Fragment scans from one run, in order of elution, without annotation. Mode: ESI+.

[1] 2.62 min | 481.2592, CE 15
[481.259, 100]

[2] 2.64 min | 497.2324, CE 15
[497.232, 100] [309.130, 10] [361.808, 7] [300.170, 6] [441.832, 6] [148.038, 6] [129.062, 5] [286.173, 5] [277.076, 5] [461.098, 5] [333.918, 5] [276.806, 5] [370.859, 5] [370.870, 5] [133.074, 5] [376.314, 5] [272.306, 5] [451.695, 5]

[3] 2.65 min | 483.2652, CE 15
[483.265, 100] [309.857, 6] [405.075, 5] [310.947, 5] [141.099, 4] [219.097, 4] [122.056, 3] [465.188, 3] [183.012, 3] [420.222, 3] [200.082, 3] [361.187, 3] [345.789, 3] [455.250, 3] [128.066, 3] [149.059, 3] [255.148, 3] [124.077, 2]

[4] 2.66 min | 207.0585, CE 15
[149.904, 100] [164.040, 94] [132.903, 47] [163.033, 40] [207.055, 26] [150.914, 24] [138.962, 21] [150.168, 21] [165.045, 20] [84.961, 13] [168.914, 11] [109.007, 11] [78.044, 11] [121.950, 10] [136.020, 10] [125.071, 9] [119.059, 8] [167.917, 8]

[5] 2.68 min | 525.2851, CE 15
[525.285, 100]

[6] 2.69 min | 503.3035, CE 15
[89.059, 100] [84.080, 91] [443.247, 57] [145.062, 53] [130.079, 52] [461.042, 47] [87.044, 46] [405.250, 45] [447.308, 45] [350.284, 44] [380.672, 44] [454.840, 43] [439.687, 40] [110.073, 40] [388.344, 38] [431.792, 38] [484.148, 37] [345.964, 36]

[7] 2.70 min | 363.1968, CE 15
[363.197, 100] [278.340, 4] [132.906, 4] [156.992, 4] [157.103, 4] [253.119, 4] [136.930, 3] [118.071, 3] [249.161, 3] [163.987, 3] [190.121, 3] [105.070, 2] [137.967, 2] [165.070, 2] [215.138, 2] [217.143, 2] [245.845, 2] [253.155, 2]

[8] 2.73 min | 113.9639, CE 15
[87.435, 100]

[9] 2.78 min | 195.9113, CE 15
[115.965, 100] [113.964, 98] [116.927, 76] [167.084, 64] [120.950, 64] [108.962, 62] [76.931, 56] [138.959, 53] [133.063, 51] [128.933, 36] [156.974, 35] [57.924, 33] [122.096, 33] [55.935, 33]

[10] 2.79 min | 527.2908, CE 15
[527.291, 100] [525.295, 1]

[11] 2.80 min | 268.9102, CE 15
[233.070, 100] [212.872, 72] [150.914, 70] [100.992, 57] [132.902, 55] [91.053, 46] [131.019, 45] [177.064, 45] [174.076, 43] [189.041, 43] [186.920, 42] [155.061, 41] [173.110, 40] [117.026, 39] [133.018, 37] [192.868, 37] [145.020, 37] [145.014, 36]

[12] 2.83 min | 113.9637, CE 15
[104.818, 100] [52.175, 100]

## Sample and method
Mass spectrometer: Waters SYNAPT G2-S
